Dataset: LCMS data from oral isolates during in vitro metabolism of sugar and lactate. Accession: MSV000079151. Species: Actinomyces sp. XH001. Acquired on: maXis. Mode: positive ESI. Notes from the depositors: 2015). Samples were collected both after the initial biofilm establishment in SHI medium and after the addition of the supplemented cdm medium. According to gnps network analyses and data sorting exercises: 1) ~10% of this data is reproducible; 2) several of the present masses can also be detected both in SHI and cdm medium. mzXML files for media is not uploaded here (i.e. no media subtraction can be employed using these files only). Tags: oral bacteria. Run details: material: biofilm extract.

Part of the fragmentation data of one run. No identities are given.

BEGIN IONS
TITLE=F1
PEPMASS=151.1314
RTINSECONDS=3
118.0639 18
118.9652 3
120.0784 15
121.0851 13
122.0962 6
128.0181 6
132.0041 7
133.0888 6
134.0960 38
134.9385 5
135.1043 100
136.1088 29
137.1160 5
146.8589 3
151.1297 18
END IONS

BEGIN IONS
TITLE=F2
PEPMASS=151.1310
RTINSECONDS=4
98.9578 4
107.0704 4
115.0495 4
118.0639 4
119.0716 5
120.0801 15
121.0823 3
122.0544 3
122.0955 6
128.9474 5
130.9666 5
132.0027 3
132.0804 4
134.0965 34
134.9388 5
135.1044 100
136.1081 17
136.1301 6
137.1090 5
138.0895 4
148.1124 3
149.1189 4
151.1310 19
END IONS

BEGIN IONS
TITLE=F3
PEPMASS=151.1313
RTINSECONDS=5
88.0265 2
91.0574 2
120.0793 6
134.0962 26
135.1043 100
136.1068 12
151.1306 15
END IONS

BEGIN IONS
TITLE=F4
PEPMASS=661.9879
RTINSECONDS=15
115.9219 4
226.1234 7
284.9576 8
285.9394 5
306.8920 8
373.0904 6
401.0620 7
404.9094 5
415.9687 5
455.9836 5
512.7955 6
527.1401 5
527.8257 5
535.1023 6
571.8991 6
581.9902 7
601.8610 5
602.0367 5
610.5486 4
622.0152 7
622.0674 5
640.9897 7
642.0230 7
643.4761 4
652.8547 4
653.4803 5
654.0247 3
658.9863 4
659.9838 100
660.4435 4
END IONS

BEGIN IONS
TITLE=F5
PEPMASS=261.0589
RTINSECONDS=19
110.9767 11
123.0015 6
125.9814 7
127.0379 10
128.9834 12
130.0048 9
132.9120 8
132.9577 10
133.9624 7
137.9186 8
139.0005 8
149.0105 7
159.9469 8
162.9308 7
166.9795 6
168.9811 9
169.0949 8
170.9638 10
174.9903 7
176.9823 7
177.9633 7
178.9259 8
178.9523 8
186.9657 10
189.9491 9
201.0404 9
205.0181 11
223.0514 4
229.0303 49
230.0246 7
235.0197 10
237.0070 7
240.9264 4
243.0512 12
259.2083 8
261.0563 100
END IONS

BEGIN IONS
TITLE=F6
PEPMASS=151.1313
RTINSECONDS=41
91.0526 4
94.0160 3
105.0656 5
107.0711 4
109.9789 4
115.9390 7
118.9715 6
120.0812 8
122.0959 6
128.0191 6
132.0012 10
133.0862 3
134.0131 8
134.0966 50
135.1036 100
136.0412 5
136.1059 17
137.9443 3
138.0542 4
148.1130 5
151.1284 22
END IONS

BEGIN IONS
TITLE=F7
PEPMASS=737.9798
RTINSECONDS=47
115.0322 10
119.0584 10
301.8610 6
337.2714 7
353.9565 12
382.8872 7
383.3196 6
431.7509 10
441.8455 11
444.9466 7
522.7628 8
582.0190 8
583.9507 9
616.9483 5
617.9670 8
622.0342 9
627.1684 9
642.9664 7
644.0063 100
644.2387 8
644.4812 5
645.0167 22
645.3151 6
646.0332 8
648.6307 6
650.7410 5
654.9819 5
689.7661 6
690.0327 4
698.0125 6
END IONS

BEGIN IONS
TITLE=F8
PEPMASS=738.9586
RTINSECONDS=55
115.0386 16
327.1548 12
396.9595 17
418.3222 20
424.7291 8
440.8965 18
447.8943 16
455.9879 8
465.9049 13
470.1588 13
479.9663 28
524.3658 13
536.4199 7
539.4063 11
555.2361 15
571.9230 12
576.9553 18
583.5902 11
591.0515 16
602.0108 5
605.8811 14
615.9058 11
622.0182 9
623.9331 17
626.4760 11
644.0120 100
644.2263 6
645.0173 62
648.8589 18
651.1118 10
658.8945 12
673.2760 12
705.9641 10
722.9599 12
END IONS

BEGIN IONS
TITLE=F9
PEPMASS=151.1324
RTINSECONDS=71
88.9643 8
91.0507 5
100.9553 5
104.0116 8
106.0778 9
107.0475 8
110.0102 8
110.9766 7
111.8443 7
116.9806 10
117.0560 10
120.0822 20
120.1008 5
128.9868 7
130.0217 12
132.0041 8
132.0802 9
134.0949 55
135.1039 100
136.1070 16
138.1010 7
151.1301 27
END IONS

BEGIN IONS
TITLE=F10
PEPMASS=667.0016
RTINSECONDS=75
323.2180 12
331.9455 15
350.9825 10
351.9562 14
365.1339 7
366.8396 9
393.9557 11
402.4025 6
414.9750 16
421.8303 8
423.7331 12
442.9298 6
455.9795 7
470.0294 10
474.0160 9
475.9905 13
476.9844 10
477.9933 11
500.8155 8
507.8637 9
511.6921 13
539.9990 20
541.9979 9
543.9927 9
557.9971 10
576.9506 13
581.0978 8
581.2513 6
592.0439 6
610.7013 8
622.0273 100
623.0280 37
626.4761 7
631.5773 5
636.0766 12
END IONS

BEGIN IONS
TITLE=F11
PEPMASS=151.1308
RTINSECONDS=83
91.0526 8
104.0116 7
109.0771 10
110.9768 11
118.9824 10
120.0785 29
121.0800 8
124.0743 8
128.0179 7
132.0044 27
133.8842 6
134.0974 37
135.0311 7
135.1043 100
136.1046 20
137.1080 9
151.1298 36
END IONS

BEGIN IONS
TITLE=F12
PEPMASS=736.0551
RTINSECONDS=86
115.0373 10
143.9740 10
167.0284 9
253.9991 8
255.9854 14
270.9207 8
287.9385 10
357.0484 9
369.9717 11
373.9751 9
376.6624 12
377.0140 26
379.9333 9
419.8826 9
467.9821 8
496.7751 7
526.8158 7
555.0907 9
558.4041 8
560.0014 7
581.9518 9
582.0046 8
587.5633 10
595.9046 7
602.0205 9
602.9991 10
622.0269 14
622.0851 9
641.7004 8
644.0097 100
644.1175 8
645.0035 17
646.0130 8
647.7086 12
674.1593 8
711.0124 9
END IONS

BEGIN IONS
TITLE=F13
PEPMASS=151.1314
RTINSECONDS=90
100.0376 10
104.0096 7
108.8963 4
115.0536 9
116.9333 5
118.0248 7
118.0745 6
119.8480 5
120.0768 7
122.0982 7
123.0191 5
132.0070 6
134.0039 9
134.0968 51
134.9478 8
135.1042 100
136.0505 10
136.1090 14
137.0459 8
146.0326 7
149.1223 7
151.1312 32
END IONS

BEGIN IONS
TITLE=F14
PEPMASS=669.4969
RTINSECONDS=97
125.9925 12
193.9998 13
228.9001 10
258.9840 7
306.8990 14
311.0058 12
331.9599 8
351.9598 10
361.0911 12
361.9349 11
415.9687 12
434.9741 10
435.9833 9
444.0319 14
475.9937 8
485.9932 10
499.8271 8
502.1925 13
506.2413 8
514.9700 10
523.8053 7
540.0016 19
541.0159 10
545.2830 9
582.3648 10
616.5974 8
622.0287 100
622.1050 14
622.2886 11
623.0273 16
624.0175 10
627.1984 7
641.0023 18
645.3050 8
648.9704 14
657.9548 9
END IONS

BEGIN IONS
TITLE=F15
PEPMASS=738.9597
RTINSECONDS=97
115.0343 9
164.9796 7
232.9222 6
242.9199 9
374.9032 6
393.9674 8
447.8395 6
452.8992 6
456.1408 6
456.8551 8
457.2721 5
477.9844 7
479.9923 7
482.2667 6
515.9233 6
521.9212 8
526.8934 10
539.9841 5
549.9168 5
569.9542 10
572.4513 11
602.8231 6
622.0042 9
644.0082 100
644.7136 5
645.0089 27
646.0215 9
646.4075 10
648.5851 5
650.5023 8
660.0443 8
676.0207 9
676.9628 6
708.0118 7
722.9894 9
724.2178 9
END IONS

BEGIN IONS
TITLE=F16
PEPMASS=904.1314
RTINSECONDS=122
243.9072 7
282.9587 10
283.1010 32
284.1105 17
284.1652 11
284.9843 10
299.0631 7
337.2748 7
356.8941 7
431.9988 13
473.9073 10
503.9510 6
515.3944 7
545.3850 12
560.4675 9
582.0092 8
589.8083 6
594.0062 12
602.0267 9
602.8718 9
609.7716 8
622.0327 11
644.0078 100
645.0074 17
645.2946 8
646.0153 8
655.3841 9
662.2495 6
673.9832 10
686.0024 7
702.3672 7
710.9642 12
739.0316 7
740.9698 8
744.0229 8
843.2676 8
END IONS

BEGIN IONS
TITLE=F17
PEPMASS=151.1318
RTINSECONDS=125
90.9728 6
94.0662 15
98.9715 11
103.0598 11
106.0675 13
107.0598 14
108.0402 14
110.0060 9
120.0789 14
120.1073 8
122.0981 13
124.0077 12
126.9639 7
128.0132 10
130.0206 11
131.0848 11
131.9997 9
133.0035 11
134.0963 83
135.1035 100
135.8578 10
136.1053 21
151.1302 23
END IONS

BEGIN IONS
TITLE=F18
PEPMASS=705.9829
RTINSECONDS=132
167.9968 11
293.9538 10
340.0621 17
358.8746 10
367.8922 16
430.8581 12
443.9355 8
465.1491 12
475.9937 13
477.8713 11
501.5059 13
502.9331 8
517.9890 9
519.9680 9
520.0316 17
538.0066 14
541.9877 10
548.9233 10
560.8306 13
561.9953 8
577.8925 12
602.0161 17
603.0322 14
604.1530 9
612.3941 9
622.0237 14
637.8344 8
639.9622 8
644.0114 100
645.0225 21
645.8460 9
646.0104 8
659.9574 9
685.9802 9
686.9883 11
705.9781 18
END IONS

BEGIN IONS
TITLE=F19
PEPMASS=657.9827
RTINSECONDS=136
374.9725 61
383.0507 89
384.9031 63
449.3231 79
463.3309 79
474.9261 61
478.9072 77
487.9210 69
542.0259 73
557.1462 48
561.9857 66
565.1086 100
568.9995 56
590.1661 58
602.0253 61
609.8651 58
612.4235 40
621.4200 45
622.0105 77
624.9374 81
641.0198 53
652.0310 42
END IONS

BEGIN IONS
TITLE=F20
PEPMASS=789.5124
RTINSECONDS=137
167.0437 7
171.0610 100
181.9384 5
195.1018 9
338.8044 13
366.9039 14
377.9303 5
439.0595 5
449.9772 10
451.7775 6
489.9056 10
496.8281 10
521.0167 9
534.2003 5
543.8942 9
562.9486 5
579.5345 9
585.7892 7
616.7554 8
622.0468 11
622.3182 7
623.0532 10
624.9921 11
644.0060 26
644.9914 7
658.8789 11
678.9888 7
682.0623 11
697.9282 8
703.9612 6
714.0030 7
724.9088 11
729.9543 8
749.9913 9
767.9844 8
787.1019 7
END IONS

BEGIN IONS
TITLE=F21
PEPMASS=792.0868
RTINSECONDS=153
167.0437 9
171.0614 100
172.0665 33
192.9368 5
352.8676 8
396.9673 13
406.4847 11
421.3192 12
428.9310 12
430.0322 7
433.4106 9
475.8069 12
483.9464 12
485.0985 11
526.4731 9
564.8674 14
583.7919 7
602.0122 8
602.0464 9
604.9456 11
619.9722 11
634.0200 13
644.0021 21
645.0015 8
646.0179 7
657.9852 7
688.2040 8
700.7860 7
705.9639 8
707.4188 10
710.0626 7
729.9436 7
731.9291 6
746.2287 9
749.9921 12
767.9885 11
END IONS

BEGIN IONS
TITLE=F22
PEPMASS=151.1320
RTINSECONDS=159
80.9914 6
93.0690 7
95.0706 6
107.0722 6
115.0578 7
120.0794 8
121.0317 10
128.0200 6
132.0021 8
134.0967 21
134.9385 5
135.1039 100
135.8880 5
136.1073 13
137.1110 5
148.1129 5
149.1198 7
151.1295 14
END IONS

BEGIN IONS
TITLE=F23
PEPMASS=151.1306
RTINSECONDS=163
106.0676 5
110.0054 7
110.9725 8
116.9290 5
120.0784 8
121.0823 8
122.0938 4
132.0025 3
133.9279 4
134.0957 26
134.9940 7
135.1039 100
136.1040 18
136.1341 6
137.1112 7
151.1302 22
END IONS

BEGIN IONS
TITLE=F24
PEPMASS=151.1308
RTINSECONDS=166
94.0623 6
118.0658 6
119.0257 3
120.0806 8
121.0755 4
122.0189 6
122.1003 7
124.0609 6
125.0137 7
128.0223 3
132.0017 8
134.0968 35
135.1034 100
136.0621 4
136.1076 6
136.1642 6
136.9713 4
139.0589 5
147.0395 5
148.1105 5
151.1286 21
END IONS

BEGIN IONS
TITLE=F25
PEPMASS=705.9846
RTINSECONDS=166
241.9746 9
269.9976 12
283.0290 10
352.0829 10
377.8918 15
393.0237 12
393.9831 13
394.8842 9
396.8958 14
444.8750 7
454.2723 10
474.9216 12
497.0010 6
518.0001 11
530.8979 11
535.9034 9
540.0023 10
554.8748 9
561.9950 11
582.0139 11
583.0130 11
602.0272 22
603.0399 9
606.4393 9
622.0815 11
637.9697 9
642.9559 8
643.4859 12
644.0109 100
644.2081 11
645.0081 22
648.0071 8
658.3935 6
660.9953 8
686.9775 11
695.9578 12
END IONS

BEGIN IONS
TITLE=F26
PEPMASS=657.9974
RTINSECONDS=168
130.9983 52
201.9379 43
262.9061 34
268.2672 52
325.2030 44
326.8524 52
342.1057 50
369.8415 55
414.0063 50
418.0901 36
419.8417 54
435.9042 60
441.0509 73
456.5531 71
475.8677 69
492.8879 36
503.8126 51
503.8573 100
512.0115 49
513.0974 46
515.2590 75
520.0087 64
532.6329 85
542.9664 30
555.6768 51
567.9555 54
603.0087 51
622.0326 100
622.0750 30
639.9771 74
640.9996 49
END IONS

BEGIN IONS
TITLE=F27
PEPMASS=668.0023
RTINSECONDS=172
227.9495 11
269.9617 12
270.9796 10
276.9716 9
299.9208 12
332.9432 20
333.9244 12
335.9240 9
358.9424 7
368.0525 12
396.9990 11
413.2697 13
455.3165 7
456.0047 15
458.0128 10
463.2066 8
466.8331 7
474.8003 8
476.0023 7
502.9999 11
528.9739 11
534.0623 13
534.3474 12
537.9700 9
539.9977 12
541.0065 10
551.2570 14
552.8702 11
557.9779 13
558.0184 34
622.0251 100
623.0315 35
624.8777 12
625.0419 11
630.9768 11
640.9996 9
END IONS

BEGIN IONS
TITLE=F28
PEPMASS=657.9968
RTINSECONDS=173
135.0033 85
296.1998 80
345.1123 63
382.9105 74
402.7137 45
442.4564 77
442.9380 62
453.0051 75
500.2498 49
524.9126 60
534.4349 63
542.9896 37
553.1324 72
565.8091 42
583.0132 80
593.8512 63
600.0314 63
602.0366 62
603.6198 60
609.8406 58
616.3651 63
622.0256 45
622.0651 83
641.0063 100
641.4868 63
END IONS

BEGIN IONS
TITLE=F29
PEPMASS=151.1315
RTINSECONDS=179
91.0393 5
103.0578 9
106.0676 8
110.0060 8
116.0333 8
117.9340 6
118.0659 9
120.0791 18
122.0959 9
128.0201 8
132.0037 9
133.0036 10
134.0967 48
135.1034 100
136.0853 3
136.1072 5
147.9992 11
148.1130 9
151.1306 24
END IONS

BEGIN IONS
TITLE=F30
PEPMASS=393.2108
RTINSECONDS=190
186.9656 19
194.0024 19
230.9731 24
248.9777 24
256.8616 23
267.9347 18
271.1433 22
276.9772 18
288.9828 21
301.0937 17
301.8504 23
309.9851 24
326.0468 21
329.1623 19
330.0949 23
331.9488 19
335.0016 20
339.0131 17
347.1485 19
353.9787 22
393.2067 100
END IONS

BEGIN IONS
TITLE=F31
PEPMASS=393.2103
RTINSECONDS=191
112.9900 6
149.0128 8
218.0799 5
227.9674 6
237.0558 8
254.9259 7
261.1438 6
267.1567 7
273.0341 5
285.1724 6
290.9416 8
299.1284 9
300.0516 7
303.1167 6
307.1917 6
312.1683 6
316.9475 8
331.1045 8
333.9460 5
338.9984 5
339.9958 8
343.8414 10
348.0056 6
348.9986 10
350.9149 7
351.0011 8
351.1125 6
354.1996 9
360.0025 6
365.2019 9
371.0057 9
373.2516 7
374.0556 7
375.9518 8
393.2086 100
END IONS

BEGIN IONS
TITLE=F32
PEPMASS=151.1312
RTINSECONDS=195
88.0151 10
104.0481 8
105.0737 8
106.0634 16
110.9725 6
120.0814 28
121.0864 10
122.0959 4
123.0058 9
123.0632 8
132.0012 17
132.0824 7
134.0959 34
134.8899 6
135.1032 100
136.1062 23
139.0591 9
147.0974 8
148.9716 5
151.1329 36
END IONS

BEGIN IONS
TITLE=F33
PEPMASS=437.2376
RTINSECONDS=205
164.9616 6
170.9971 8
214.9553 7
245.0336 6
251.0073 10
272.0682 6
311.0933 5
311.1819 8
317.1885 10
318.8495 7
322.2023 7
325.8636 6
337.7647 3
343.2623 7
347.9685 8
349.9352 5
352.9460 7
356.1950 5
358.3844 8
365.0422 6
375.1612 5
387.2335 4
387.2609 7
388.4171 7
400.1018 4
413.4718 7
417.2683 6
431.9532 5
433.0334 4
437.2349 100
END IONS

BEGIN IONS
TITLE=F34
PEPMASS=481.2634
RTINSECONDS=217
131.0005 8
187.0282 8
205.0692 9
214.9261 8
223.0572 4
226.9799 6
237.1171 6
238.8764 5
263.8879 6
292.8797 8
295.1832 6
304.8661 7
312.9107 5
335.2020 4
351.9671 6
369.9523 7
378.1429 6
380.0572 9
393.2802 5
398.4118 11
401.9112 4
415.2787 6
416.1673 6
422.2223 7
434.3058 4
434.5340 8
436.9060 7
438.9342 4
465.1960 4
479.1770 7
481.2589 100
END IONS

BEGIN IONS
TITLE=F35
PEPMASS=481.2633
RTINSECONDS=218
119.9220 11
214.9144 13
236.9211 8
251.1682 13
258.9679 11
308.9803 15
310.8652 11
317.0539 7
337.0336 6
342.9158 11
343.0706 10
349.9203 15
356.9316 7
359.1801 17
359.2440 12
362.9919 10
369.8222 6
378.4062 14
383.9977 9
405.6904 13
406.9702 9
415.9198 8
419.9558 6
433.9492 8
445.7947 6
460.1490 8
462.7312 6
476.9014 8
481.2583 100
END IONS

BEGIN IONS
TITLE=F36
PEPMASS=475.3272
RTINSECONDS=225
202.9515 9
240.9509 11
258.9934 10
260.8126 6
266.9713 7
272.8796 9
281.8917 13
287.8404 13
290.9178 8
291.0807 13
313.2100 9
321.9737 10
325.9497 8
337.9549 10
391.1006 9
405.1854 13
413.2573 10
413.4637 10
419.9271 12
427.1314 9
431.0106 5
433.0127 10
434.0652 12
442.9754 11
456.9186 12
466.4803 15
475.3221 100
END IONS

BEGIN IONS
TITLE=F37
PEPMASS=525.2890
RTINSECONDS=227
130.9982 6
137.1297 8
154.9005 8
186.8948 7
267.1068 5
275.9258 9
282.8984 5
283.0725 10
291.0264 5
302.0856 6
311.7993 5
313.2101 5
323.8691 3
328.0515 7
337.2748 5
387.9779 6
389.9208 7
391.1872 6
413.0106 8
452.5543 8
459.9099 7
466.1494 4
476.5537 5
489.0953 6
500.1961 8
522.3757 4
523.1583 7
525.2857 100
END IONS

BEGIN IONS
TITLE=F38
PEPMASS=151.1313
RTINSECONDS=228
98.9734 6
106.0634 7
107.0733 9
108.9087 6
117.9620 4
118.0701 6
119.0692 7
120.0813 14
132.0038 14
132.0756 4
134.0969 32
135.1039 100
135.9947 4
136.1102 18
151.1301 38
END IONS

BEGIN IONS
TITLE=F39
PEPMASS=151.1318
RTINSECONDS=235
91.0582 10
108.0774 5
115.0513 13
115.9582 10
120.0863 12
122.0145 7
123.0963 8
124.0786 8
133.0081 12
134.0963 70
135.1031 100
135.1390 4
135.1790 5
136.1075 42
137.1064 8
138.0977 7
139.1131 8
148.1081 13
151.1293 58
END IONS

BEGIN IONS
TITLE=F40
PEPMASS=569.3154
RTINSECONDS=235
227.0699 10
228.9812 16
271.0745 10
279.9770 15
303.0098 12
344.0075 12
349.0088 14
357.9061 12
373.3901 16
373.9941 13
374.8490 10
374.9916 12
375.0841 8
383.8533 10
404.1766 15
412.9055 7
432.8761 9
434.0280 14
436.9684 12
447.9950 13
448.9560 9
456.8549 10
460.9733 13
475.7285 12
483.8016 9
485.9139 9
504.0983 11
551.6913 12
555.0434 7
566.2017 9
569.3137 100
END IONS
